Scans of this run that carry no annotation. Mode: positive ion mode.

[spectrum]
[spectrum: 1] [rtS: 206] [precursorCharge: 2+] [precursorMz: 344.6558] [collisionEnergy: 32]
|mz|Height|
|---|---|
|70.0655|14|
|84.0807|19|
|88.0388|15|
|110.0718|70|
|129.1025|17|
|136.0758|100|
|165.0559|33|
|182.0808|33|
|195.0893|22|
|218.1280|26|
|232.1244|14|
|270.6302|13|
|283.6230|22|
|301.1360|18|
|314.1493|23|
|322.6618|94|
|323.1647|31|
|376.1644|18|

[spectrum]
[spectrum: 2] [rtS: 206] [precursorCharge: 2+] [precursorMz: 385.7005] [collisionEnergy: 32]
|mz|Height|
|---|---|
|58.0653|19|
|70.0650|100|
|84.0807|17|
|88.0394|12|
|105.0663|10|
|110.0719|35|
|113.0708|14|
|116.0698|47|
|120.0809|43|
|127.0872|16|
|129.1023|28|
|158.8045|11|
|235.1192|12|
|255.1306|11|
|263.6405|74|
|264.1386|15|
|312.1642|19|
|385.6957|30|

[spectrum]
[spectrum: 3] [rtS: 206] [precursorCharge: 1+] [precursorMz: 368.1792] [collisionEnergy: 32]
|mz|Height|
|---|---|
|70.0648|37|
|84.0811|35|
|110.0717|84|
|205.9786|26|
|368.1832|100|

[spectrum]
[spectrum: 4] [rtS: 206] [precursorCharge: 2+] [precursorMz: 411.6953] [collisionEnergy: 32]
|mz|Height|
|---|---|
|72.0808|73|
|84.0445|23|
|84.0810|16|
|86.0965|9|
|101.0703|8|
|102.0549|9|
|110.0714|100|
|126.0550|8|
|129.1023|11|
|130.0495|7|
|187.1462|19|
|195.0879|12|
|340.6385|7|
|370.1652|13|
|389.1630|27|
|389.6729|10|
|444.5312|15|
|444.8689|11|

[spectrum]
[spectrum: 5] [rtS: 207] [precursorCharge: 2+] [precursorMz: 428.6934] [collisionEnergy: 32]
|mz|Height|
|---|---|
|70.0292|18|
|84.0446|100|
|84.0812|20|
|88.0394|82|
|99.0550|23|
|101.0712|19|
|110.0716|91|
|124.0392|28|
|136.0758|93|
|137.0783|27|
|141.0658|22|
|159.0765|77|
|160.0809|22|
|165.0536|26|
|182.0821|34|
|296.0990|27|
|502.5674|22|
|508.2367|24|

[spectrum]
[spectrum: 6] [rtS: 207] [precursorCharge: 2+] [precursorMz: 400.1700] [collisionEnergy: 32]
|mz|Height|
|---|---|
|70.0290|16|
|70.0652|81|
|72.0810|14|
|84.0447|56|
|84.0814|28|
|86.0966|18|
|88.0397|19|
|110.0713|100|
|116.0718|54|
|129.1025|17|
|136.0766|58|
|137.0796|20|
|156.0766|16|
|165.0551|14|
|182.0827|17|
|253.0902|15|
|503.2252|18|
|508.5639|34|

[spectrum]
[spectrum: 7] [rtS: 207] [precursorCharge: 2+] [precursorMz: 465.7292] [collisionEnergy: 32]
|mz|Height|
|---|---|
|84.0445|41|
|84.0810|31|
|86.0964|6|
|101.0706|11|
|102.0549|6|
|110.0715|100|
|129.1022|27|
|136.0757|6|
|147.1118|7|
|167.0923|6|
|169.1344|15|
|213.1568|8|
|443.2096|13|
|443.4646|13|
|443.7147|8|
|454.2143|11|
|525.2384|6|
|525.5753|7|

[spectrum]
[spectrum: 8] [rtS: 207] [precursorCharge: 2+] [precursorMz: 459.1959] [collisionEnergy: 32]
|mz|Height|
|---|---|
|72.0809|35|
|84.0445|36|
|84.0808|38|
|100.0391|14|
|101.0707|21|
|102.0549|48|
|129.1024|100|
|145.0605|23|
|172.0609|14|
|185.0923|63|
|213.0861|25|
|229.0819|83|
|239.1517|22|
|240.1349|29|
|257.0762|23|
|262.1407|47|
|373.1718|19|
|661.3156|40|

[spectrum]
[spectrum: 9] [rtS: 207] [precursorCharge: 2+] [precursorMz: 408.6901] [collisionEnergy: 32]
|mz|Height|
|---|---|
|72.0809|18|
|84.0445|32|
|84.0808|46|
|101.0709|17|
|128.0705|16|
|129.1023|100|
|134.0449|13|
|239.1513|14|
|240.1338|28|
|242.1127|16|
|262.1401|23|
|270.1080|16|
|327.1308|18|
|363.1663|26|
|373.1714|18|
|381.1769|14|
|390.1952|12|
|408.6950|22|

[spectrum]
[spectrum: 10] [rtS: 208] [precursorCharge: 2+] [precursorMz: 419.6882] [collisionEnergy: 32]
|mz|Height|
|---|---|
|72.0812|46|
|84.0443|51|
|84.0809|26|
|88.0393|15|
|102.0550|14|
|110.0715|100|
|124.0402|22|
|129.1028|43|
|136.0766|44|
|156.0779|39|
|166.0961|14|
|169.0622|16|
|182.0822|17|
|337.1512|18|
|355.1588|28|
|362.1764|24|
|410.6795|17|
|419.6909|81|

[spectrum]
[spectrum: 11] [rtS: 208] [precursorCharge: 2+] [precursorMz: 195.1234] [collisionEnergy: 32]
|mz|Height|
|---|---|
|71.9295|11|
|72.9370|8|
|84.0449|10|
|84.0811|10|
|84.9596|23|
|86.0965|21|
|89.9403|13|
|90.9479|10|
|105.9350|55|
|107.9506|9|
|117.9350|14|
|118.9439|7|
|123.9452|14|
|125.0709|19|
|129.1023|31|
|149.9613|100|
|163.9775|10|
|167.9718|31|

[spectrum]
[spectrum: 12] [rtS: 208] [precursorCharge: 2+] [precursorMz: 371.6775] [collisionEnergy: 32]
|mz|Height|
|---|---|
|84.0442|17|
|84.0807|33|
|86.0964|9|
|110.0715|100|
|129.1023|84|
|136.0757|54|
|165.0551|15|
|182.0800|20|
|223.1099|11|
|240.1344|17|
|259.1288|8|
|267.6417|23|
|319.1393|21|
|323.1494|9|
|363.1718|8|
|371.6781|13|
|504.2191|15|
|562.2729|13|

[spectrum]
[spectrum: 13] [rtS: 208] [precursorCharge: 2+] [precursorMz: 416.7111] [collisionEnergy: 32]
|mz|Height|
|---|---|
|63.7998|18|
|67.3830|18|
|70.0650|79|
|84.0439|62|
|84.0805|27|
|86.0964|46|
|88.0387|46|
|110.0716|100|
|129.1016|34|
|133.9925|19|
|136.0765|32|
|159.0768|43|
|262.2614|18|
|279.5203|18|
|333.1626|23|
|351.1672|22|
|360.1649|20|
|407.7061|74|

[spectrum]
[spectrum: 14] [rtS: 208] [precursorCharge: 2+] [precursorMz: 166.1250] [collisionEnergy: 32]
|mz|Height|
|---|---|
|120.0809|100|
|121.0842|2|
|131.0494|3|

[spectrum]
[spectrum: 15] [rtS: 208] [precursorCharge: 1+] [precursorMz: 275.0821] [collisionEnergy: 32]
|mz|Height|
|---|---|
|85.0281|45|
|113.0596|50|
|121.0669|47|
|231.0912|100|
|249.7708|57|

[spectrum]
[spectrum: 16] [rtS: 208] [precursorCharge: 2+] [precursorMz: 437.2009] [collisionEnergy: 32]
|mz|Height|
|---|---|
|70.0652|45|
|84.0446|78|
|84.0812|16|
|86.0964|44|
|88.0394|18|
|101.0715|16|
|110.0714|68|
|119.0492|15|
|129.1020|16|
|136.0757|100|
|159.0763|15|
|165.0549|23|
|182.0814|28|
|399.8542|37|
|416.6685|14|
|420.9225|20|
|428.1725|11|
|599.2803|25|

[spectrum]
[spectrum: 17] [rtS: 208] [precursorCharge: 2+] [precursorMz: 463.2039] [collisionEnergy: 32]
|mz|Height|
|---|---|
|84.0449|22|
|84.0813|13|
|86.0971|9|
|88.0394|17|
|110.0715|100|
|129.1032|15|
|136.0770|12|
|209.1418|10|
|396.6812|8|
|410.6847|12|
|419.6905|9|
|454.2007|8|
|463.2036|32|
|902.3214|7|

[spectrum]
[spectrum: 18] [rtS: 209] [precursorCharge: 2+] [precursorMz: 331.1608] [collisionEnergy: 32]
|mz|Height|
|---|---|
|57.0701|21|
|70.0653|36|
|72.0341|22|
|72.0806|38|
|84.0444|83|
|86.0969|26|
|102.0552|53|
|120.0808|25|
|129.1014|35|
|130.0499|36|
|158.0415|20|
|183.1129|100|
|216.6083|21|
|241.0833|29|
|367.2078|34|
|397.0152|23|
|397.1782|34|
|496.2465|36|

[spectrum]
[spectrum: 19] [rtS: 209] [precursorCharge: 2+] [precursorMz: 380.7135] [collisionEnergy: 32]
|mz|Height|
|---|---|
|72.0809|39|
|84.0807|16|
|86.0965|100|
|110.0714|6|
|129.1024|79|
|185.1649|95|
|186.1250|18|
|186.1683|6|
|213.1592|28|
|234.1057|9|
|297.1538|7|
|315.1666|6|
|384.1868|8|
|402.1932|7|
|419.2265|11|
|530.2578|14|
|548.2673|35|
|549.2672|8|

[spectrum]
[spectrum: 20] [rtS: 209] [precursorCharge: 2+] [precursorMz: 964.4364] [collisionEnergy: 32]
|mz|Height|
|---|---|
|164.1181|8|
|209.1397|17|
|237.1344|9|
|253.0928|3|
|334.1513|4|
|352.1616|4|
|652.2690|4|
|846.3676|2|
|896.4330|2|
|904.3560|2|
|955.4288|3|
|955.9226|5|
|956.4146|2|
|964.4320|100|
|1024.5165|4|
|1276.5869|4|
|1277.5990|2|
|1691.7084|2|

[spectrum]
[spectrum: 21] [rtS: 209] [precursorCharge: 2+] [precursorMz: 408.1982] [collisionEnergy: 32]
|mz|Height|
|---|---|
|74.0600|14|
|84.0446|58|
|84.0807|37|
|101.0715|14|
|102.0550|54|
|129.1023|100|
|130.0499|33|
|140.0706|43|
|147.0767|26|
|167.0812|17|
|185.0920|25|
|213.0878|19|
|218.1111|12|
|240.1346|27|
|346.2078|22|
|363.1647|13|
|408.1948|15|
|475.2546|17|

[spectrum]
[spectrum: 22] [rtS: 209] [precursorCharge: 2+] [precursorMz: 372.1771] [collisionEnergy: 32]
|mz|Height|
|---|---|
|84.0443|19|
|84.0807|38|
|110.0715|100|
|129.1024|76|
|136.0759|53|
|165.0555|13|
|182.0825|15|
|195.1128|9|
|222.1226|7|
|223.1110|8|
|240.1342|13|
|267.6399|22|
|281.6392|9|
|290.6465|7|
|319.1412|15|
|363.6646|9|
|372.1752|99|
|504.2223|13|

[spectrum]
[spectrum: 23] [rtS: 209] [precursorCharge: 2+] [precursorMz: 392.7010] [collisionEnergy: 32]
|mz|Height|
|---|---|
|70.0650|32|
|74.0601|30|
|84.0446|14|
|86.0967|39|
|87.0564|13|
|88.0389|8|
|110.0712|54|
|116.0707|17|
|140.0714|8|
|149.0228|13|
|185.1672|10|
|203.1031|21|
|231.1006|10|
|327.1548|10|
|392.6979|100|
|441.2050|7|
|554.3051|13|
|571.2491|11|

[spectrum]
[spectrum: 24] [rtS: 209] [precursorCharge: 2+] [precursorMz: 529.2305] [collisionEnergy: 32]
|mz|Height|
|---|---|
|84.0446|44|
|84.0809|32|
|101.0710|26|
|110.0713|100|
|129.0674|15|
|129.1023|92|
|181.0612|20|
|186.1240|22|
|209.1392|28|
|227.0661|30|
|244.0904|13|
|261.1557|28|
|355.1247|30|
|445.2381|40|
|529.2250|41|
|532.2726|22|
|613.2234|21|
|703.3344|16|

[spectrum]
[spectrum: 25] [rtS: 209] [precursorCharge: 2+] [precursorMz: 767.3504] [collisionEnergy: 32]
|mz|Height|
|---|---|
|110.0716|18|
|129.1022|19|
|195.0864|6|
|244.1320|3|
|347.2286|5|
|355.1296|3|
|593.2367|3|
|594.2393|3|
|621.2307|4|
|658.2926|4|
|678.2499|3|
|714.8270|6|
|715.3370|3|
|758.3515|7|
|758.8422|5|
|767.3507|100|
|943.4077|3|
|1187.4874|6|

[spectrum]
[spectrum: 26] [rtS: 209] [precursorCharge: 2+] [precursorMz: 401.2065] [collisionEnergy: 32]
|mz|Height|
|---|---|
|56.0494|12|
|60.0447|14|
|70.0652|56|
|72.0813|12|
|84.0445|37|
|84.0809|33|
|88.0395|10|
|110.0716|100|
|116.0709|22|
|120.0811|21|
|129.1028|33|
|146.0977|12|
|209.1421|14|
|302.8273|10|
|392.7003|25|
|396.9504|15|
|401.2007|27|
|423.2078|11|

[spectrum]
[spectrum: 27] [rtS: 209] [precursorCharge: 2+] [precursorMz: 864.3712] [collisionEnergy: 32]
|mz|Height|
|---|---|
|249.8742|5|
|323.0937|6|
|782.8390|6|
|806.8448|8|
|846.3377|10|
|847.3456|9|
|856.3622|11|
|864.3618|100|

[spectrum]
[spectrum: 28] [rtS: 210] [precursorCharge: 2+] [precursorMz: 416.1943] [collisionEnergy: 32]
|mz|Height|
|---|---|
|70.0652|100|
|76.0266|10|
|84.0438|16|
|88.0393|17|
|110.0722|49|
|129.0686|10|
|129.1004|12|
|142.4349|9|
|146.5459|10|
|159.0772|27|
|163.0730|14|
|203.0650|14|
|209.1374|13|
|242.1129|12|
|260.1229|16|
|270.1074|18|
|372.2332|14|

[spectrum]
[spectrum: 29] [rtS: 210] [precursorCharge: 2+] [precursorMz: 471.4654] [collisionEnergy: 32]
|mz|Height|
|---|---|
|72.0810|12|
|84.0444|40|
|84.0813|10|
|87.0557|8|
|102.0550|24|
|110.0715|100|
|136.0759|17|
|164.1187|10|
|202.1229|10|
|209.1398|19|
|241.0820|21|
|259.0930|10|
|302.7859|9|
|324.1200|8|
|466.9684|10|
|467.2140|19|
|467.4580|11|
|471.4667|26|

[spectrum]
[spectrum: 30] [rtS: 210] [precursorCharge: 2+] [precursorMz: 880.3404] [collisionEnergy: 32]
|mz|Height|
|---|---|
|574.8242|76|
|835.8093|73|
|871.3530|100|

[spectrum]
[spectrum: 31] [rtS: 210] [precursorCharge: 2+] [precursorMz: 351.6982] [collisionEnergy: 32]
|mz|Height|
|---|---|
|70.0653|8|
|84.0445|21|
|86.0967|9|
|102.0551|11|
|110.0712|19|
|115.0859|5|
|166.1135|5|
|222.6548|6|
|286.1505|11|
|286.6461|7|
|287.1819|9|
|295.1557|38|
|295.6556|10|
|313.1680|6|
|334.1520|16|
|342.6925|9|
|343.1907|12|
|351.6981|100|

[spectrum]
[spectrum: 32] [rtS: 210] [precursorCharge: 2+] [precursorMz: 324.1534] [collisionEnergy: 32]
|mz|Height|
|---|---|
|70.0652|16|
|72.0808|31|
|84.0446|22|
|88.0394|23|
|102.0552|23|
|112.0875|13|
|127.0870|14|
|130.0496|15|
|142.0869|17|
|157.1090|9|
|169.0989|9|
|187.1078|100|
|215.1036|10|
|259.0923|9|
|415.1960|11|
|433.2035|74|
|434.2037|13|
|532.2769|9|

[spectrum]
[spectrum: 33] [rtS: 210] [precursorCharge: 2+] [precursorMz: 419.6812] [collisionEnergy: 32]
|mz|Height|
|---|---|
|84.0443|10|
|84.0808|11|
|102.0553|16|
|110.0712|7|
|129.1024|42|
|130.0497|7|
|140.0712|4|
|147.0760|9|
|195.0781|4|
|240.1345|8|
|241.0825|3|
|342.1279|3|
|364.1111|5|
|411.1632|4|
|419.6808|100|
|475.2518|3|
|606.4091|3|
|816.3604|5|

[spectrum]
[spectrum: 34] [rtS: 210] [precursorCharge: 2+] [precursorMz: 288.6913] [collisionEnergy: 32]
|mz|Height|
|---|---|
|70.0655|13|
|72.0808|100|
|110.0716|11|
|175.1204|10|
|220.1340|8|
|248.1698|32|
|248.6710|14|
|257.1758|48|
|257.6788|13|
|271.1765|13|
|280.1781|37|
|280.6818|10|
|288.6916|53|
|332.2241|8|
|350.2318|56|
|351.2397|8|
|505.3070|21|
|506.3020|8|

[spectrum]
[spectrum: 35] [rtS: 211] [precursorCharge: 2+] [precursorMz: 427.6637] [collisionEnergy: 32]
|mz|Height|
|---|---|
|84.0441|49|
|84.0806|14|
|88.0395|44|
|101.0712|18|
|110.0713|48|
|124.0399|17|
|136.0757|44|
|141.0636|16|
|159.0765|45|
|165.0541|17|
|166.0637|11|
|169.0610|13|
|182.0811|21|
|405.1502|12|
|405.6606|15|
|419.1485|12|
|427.6602|100|
|495.8752|11|

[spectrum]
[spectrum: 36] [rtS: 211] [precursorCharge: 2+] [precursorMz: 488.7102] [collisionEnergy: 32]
|mz|Height|
|---|---|
|70.0653|7|
|83.0601|7|
|84.0441|32|
|84.0808|21|
|89.3566|9|
|110.0712|100|
|129.1029|19|
|136.0760|26|
|182.0818|13|
|209.1402|22|
|237.1334|21|
|302.7987|11|
|322.1482|12|
|484.2103|8|
|488.7097|16|

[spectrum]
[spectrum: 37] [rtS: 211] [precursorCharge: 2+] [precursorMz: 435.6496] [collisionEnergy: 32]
|mz|Height|
|---|---|
|63.2946|27|
|70.0652|57|
|71.0892|28|
|84.0448|100|
|84.0810|65|
|102.0553|72|
|110.0719|78|
|129.1015|52|
|130.0497|58|
|352.0230|50|
|362.1276|87|
|362.6281|30|
|384.1334|61|
|413.1369|34|
|413.6389|48|
|426.6469|58|
|435.6537|48|
|506.2101|33|

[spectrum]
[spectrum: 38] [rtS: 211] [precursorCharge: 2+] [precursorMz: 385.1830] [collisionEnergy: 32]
|mz|Height|
|---|---|
|60.0560|8|
|70.0653|64|
|72.0807|17|
|84.0446|9|
|88.0393|6|
|112.0871|29|
|113.0714|16|
|115.0869|19|
|116.0707|80|
|158.0925|100|
|175.1190|68|
|183.1129|80|
|211.1074|8|
|297.1937|8|
|325.1881|7|
|355.6422|7|
|368.1956|15|
|501.2436|7|

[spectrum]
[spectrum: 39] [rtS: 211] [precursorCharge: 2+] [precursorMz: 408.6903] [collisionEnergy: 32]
|mz|Height|
|---|---|
|80.9179|13|
|84.0450|58|
|84.0807|35|
|102.0552|63|
|110.0718|31|
|129.1026|100|
|130.0495|47|
|136.0760|25|
|140.0710|47|
|147.0768|44|
|185.0927|23|
|195.0775|19|
|218.1119|20|
|223.8263|14|
|231.5270|13|
|240.1360|29|
|329.1809|14|
|346.2083|28|

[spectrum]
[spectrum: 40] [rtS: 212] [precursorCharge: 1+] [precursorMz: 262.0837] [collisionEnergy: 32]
|mz|Height|
|---|---|
|218.0940|100|
|262.0837|19|

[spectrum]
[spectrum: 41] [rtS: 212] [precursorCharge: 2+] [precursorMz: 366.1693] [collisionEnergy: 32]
|mz|Height|
|---|---|
|70.0289|11|
|84.0444|100|
|86.0963|30|
|87.0553|30|
|88.0394|56|
|101.0711|22|
|102.0551|38|
|130.0500|66|
|141.1024|15|
|147.0766|49|
|155.1177|11|
|183.1128|19|
|200.1393|61|
|211.1070|15|
|226.0823|13|
|228.1341|41|
|243.1093|16|
|358.1376|12|

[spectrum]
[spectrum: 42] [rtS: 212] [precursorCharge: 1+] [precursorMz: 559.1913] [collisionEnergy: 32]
|mz|Height|
|---|---|
|218.0941|100|
|262.0837|83|

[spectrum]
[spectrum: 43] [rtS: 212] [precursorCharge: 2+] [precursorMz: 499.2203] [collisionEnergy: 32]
|mz|Height|
|---|---|
|84.0442|17|
|86.0965|54|
|88.0393|31|
|110.0712|43|
|129.1025|11|
|133.0609|11|
|141.1026|16|
|155.1176|27|
|156.0765|32|
|183.1127|23|
|200.1391|100|
|228.1351|18|
|244.0932|13|
|267.1076|9|
|442.1967|8|
|527.2148|12|
|770.3036|39|
|771.3029|12|

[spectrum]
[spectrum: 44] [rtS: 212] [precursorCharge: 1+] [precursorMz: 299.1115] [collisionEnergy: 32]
|mz|Height|
|---|---|
|73.0468|2|
|166.0724|79|
|167.0748|100|
|265.0194|6|
|267.0010|3|
|281.0507|21|
|283.0385|9|
|285.0251|4|

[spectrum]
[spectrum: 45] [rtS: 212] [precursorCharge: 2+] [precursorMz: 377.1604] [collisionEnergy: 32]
|mz|Height|
|---|---|
|70.0287|13|
|84.0444|20|
|86.0964|51|
|87.0553|37|
|88.0394|100|
|141.1025|14|
|155.1176|17|
|183.1131|27|
|200.1393|88|
|211.1079|19|
|228.1337|15|
|284.0835|12|
|308.1290|20|
|360.1341|33|
|380.1179|13|
|398.1267|18|
|526.1865|69|
|649.2535|28|

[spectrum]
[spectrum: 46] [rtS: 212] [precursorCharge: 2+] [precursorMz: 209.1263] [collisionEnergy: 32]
|mz|Height|
|---|---|
|70.0653|29|
|84.0445|55|
|86.0965|100|
|87.0441|17|
|105.0016|12|
|112.0866|41|
|120.5761|17|
|132.1014|16|
|134.5759|13|
|176.9862|15|
|177.1204|10|
|209.1296|38|
|227.0226|19|
|229.0019|16|
|240.1449|43|
|268.1400|78|
|269.1407|10|
|288.2016|32|

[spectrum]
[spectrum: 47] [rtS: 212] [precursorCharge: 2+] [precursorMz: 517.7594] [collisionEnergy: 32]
|mz|Height|
|---|---|
|72.0808|8|
|84.0444|27|
|84.0809|23|
|101.0710|13|
|102.0551|10|
|129.0662|15|
|129.1017|10|
|130.0500|56|
|145.0609|6|
|147.0765|100|
|218.1137|13|
|240.0909|9|
|362.1671|9|
|490.2621|12|
|673.3546|6|
|777.4058|6|
|817.4058|6|
|888.4409|14|

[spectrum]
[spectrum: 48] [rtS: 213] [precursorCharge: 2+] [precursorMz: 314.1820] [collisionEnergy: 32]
|mz|Height|
|---|---|
|70.0657|12|
|84.0447|26|
|86.0965|27|
|102.0550|12|
|110.0721|8|
|166.0979|33|
|225.6327|12|
|229.1292|9|
|248.6365|48|
|257.6400|16|
|282.0520|23|
|282.1685|10|
|300.0616|100|
|301.0619|16|
|305.1779|74|
|305.6769|26|
|314.1827|77|
|348.0866|8|

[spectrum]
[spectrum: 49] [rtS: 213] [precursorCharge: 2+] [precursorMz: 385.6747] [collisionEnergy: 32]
|mz|Height|
|---|---|
|70.0653|21|
|84.0445|30|
|101.0710|23|
|116.0708|21|
|158.0923|23|
|183.1130|20|
|231.5927|15|
|232.0843|19|
|240.5976|67|
|241.0959|19|
|267.6024|42|
|276.1163|87|
|276.6177|27|
|312.1078|100|
|312.6089|32|
|321.1157|24|
|362.6330|27|
|376.6286|26|

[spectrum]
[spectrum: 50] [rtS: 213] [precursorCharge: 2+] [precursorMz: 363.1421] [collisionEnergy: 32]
|mz|Height|
|---|---|
|72.0808|28|
|84.0445|18|
|84.0812|28|
|86.0965|100|
|88.0395|13|
|110.0714|34|
|129.1027|23|
|136.0875|16|
|164.0832|15|
|185.1653|76|
|213.1589|20|
|279.1434|15|
|358.4195|9|
|378.1912|9|
|384.1852|13|
|512.2451|66|
|513.2474|14|
|611.3060|15|

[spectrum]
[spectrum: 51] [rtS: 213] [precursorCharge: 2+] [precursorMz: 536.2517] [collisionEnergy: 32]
|mz|Height|
|---|---|
|84.0808|7|
|110.0714|58|
|129.1021|6|
|130.0653|5|
|175.1192|6|
|253.0930|13|
|357.6693|7|
|421.7172|26|
|422.2184|9|
|462.2442|9|
|472.2057|9|
|527.2478|10|
|527.7413|20|
|528.2388|6|
|536.2526|100|
|577.2757|7|
|590.3424|11|
|705.3690|11|

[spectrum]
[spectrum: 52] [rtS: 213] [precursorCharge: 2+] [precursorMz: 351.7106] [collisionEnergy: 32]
|mz|Height|
|---|---|
|72.0808|42|
|84.0809|19|
|86.0965|100|
|110.0714|6|
|129.1023|82|
|130.0680|5|
|171.1124|5|
|185.1649|96|
|186.1234|26|
|186.1671|7|
|213.1601|26|
|234.1077|8|
|257.1604|12|
|344.1937|14|
|362.2021|6|
|419.2253|8|
|490.2623|52|
|491.2655|9|

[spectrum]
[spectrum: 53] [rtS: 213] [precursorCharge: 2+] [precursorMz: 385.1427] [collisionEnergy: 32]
|mz|Height|
|---|---|
|84.0444|46|
|101.0711|26|
|110.0719|33|
|116.0703|16|
|158.0925|15|
|232.0870|18|
|240.5976|51|
|254.5978|20|
|267.6038|39|
|276.1167|88|
|276.6154|25|
|303.5968|17|
|312.1086|100|
|312.6089|17|
|321.1127|20|
|362.6316|27|
|376.6249|26|
|385.1428|95|

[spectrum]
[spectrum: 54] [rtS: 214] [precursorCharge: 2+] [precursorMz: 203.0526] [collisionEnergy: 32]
|mz|Height|
|---|---|
|58.0657|3|
|84.0811|5|
|112.1121|58|
|129.1387|100|
|146.0965|4|
|157.1421|4|
|170.9913|5|
|185.0060|3|
|189.0009|13|
|192.1003|6|
|203.0534|28|

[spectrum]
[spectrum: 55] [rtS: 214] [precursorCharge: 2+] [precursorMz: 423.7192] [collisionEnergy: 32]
|mz|Height|
|---|---|
|70.0289|28|
|84.0445|72|
|88.0394|63|
|99.0553|27|
|110.0714|100|
|124.0397|30|
|136.0753|92|
|141.0660|22|
|159.0766|89|
|165.0550|20|
|182.0817|32|
|187.0726|19|
|253.0951|28|
|414.7147|37|
|423.7194|50|
|497.2188|23|
|502.8911|39|
|503.2250|19|

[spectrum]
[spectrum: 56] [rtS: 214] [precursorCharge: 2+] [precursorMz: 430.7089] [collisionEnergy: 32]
|mz|Height|
|---|---|
|70.0651|32|
|84.0446|100|
|84.0807|69|
|86.0963|21|
|88.0392|35|
|101.0713|39|
|102.0553|28|
|110.0709|70|
|129.1020|70|
|130.0491|56|
|147.0762|61|
|166.6654|19|
|199.0711|18|
|217.1966|24|
|262.1011|26|
|287.0758|35|
|315.0715|46|
|315.1835|20|

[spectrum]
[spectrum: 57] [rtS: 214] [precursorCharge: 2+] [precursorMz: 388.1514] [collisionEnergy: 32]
|mz|Height|
|---|---|
|63.0716|9|
|70.0653|16|
|84.0445|34|
|86.0959|14|
|88.1677|11|
|110.0709|24|
|130.0650|27|
|195.0851|13|
|222.1183|11|
|232.3025|9|
|295.1546|31|
|295.6579|21|
|302.7908|12|
|343.1895|11|
|351.6966|100|
|352.1981|56|
|378.7026|13|
|388.1485|13|

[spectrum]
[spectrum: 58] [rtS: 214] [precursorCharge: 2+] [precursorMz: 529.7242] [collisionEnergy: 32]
|mz|Height|
|---|---|
|84.0446|12|
|84.0805|15|
|101.0713|12|
|110.0714|100|
|129.1022|27|
|136.0740|15|
|166.0610|15|
|209.1390|9|
|228.1131|11|
|273.1342|11|
|284.1005|15|
|301.1289|37|
|445.2382|16|
|474.5558|17|
|474.8910|17|
|593.7634|9|
|642.8067|25|
|643.3032|22|

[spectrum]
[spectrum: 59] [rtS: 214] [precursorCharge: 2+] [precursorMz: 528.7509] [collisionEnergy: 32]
|mz|Height|
|---|---|
|84.0441|8|
|84.0808|20|
|110.0715|100|
|129.1020|25|
|136.0750|16|
|166.0613|11|
|209.1391|10|
|230.1117|8|
|253.0926|10|
|273.1345|10|
|284.1008|10|
|301.1281|27|
|474.5533|10|
|474.8868|12|
|519.2354|8|
|593.2599|11|
|642.8023|30|
|643.3044|12|

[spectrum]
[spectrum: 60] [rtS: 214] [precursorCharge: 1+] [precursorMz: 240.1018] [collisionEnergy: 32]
|mz|Height|
|---|---|
|60.0219|1|
|60.0279|1|
|226.0459|2|
|227.0199|2|
|240.1023|100|

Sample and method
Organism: Homo sapiens
Mass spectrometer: Thermo Q Exactive HF-X Orbitrap
Preparation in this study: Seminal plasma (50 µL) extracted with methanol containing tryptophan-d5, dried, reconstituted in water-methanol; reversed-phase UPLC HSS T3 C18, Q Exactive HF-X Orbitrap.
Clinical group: normal semen quality
Birth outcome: Not-live birth
Material: seminal plasma
Run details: seminal quality: NSQ
Dataset: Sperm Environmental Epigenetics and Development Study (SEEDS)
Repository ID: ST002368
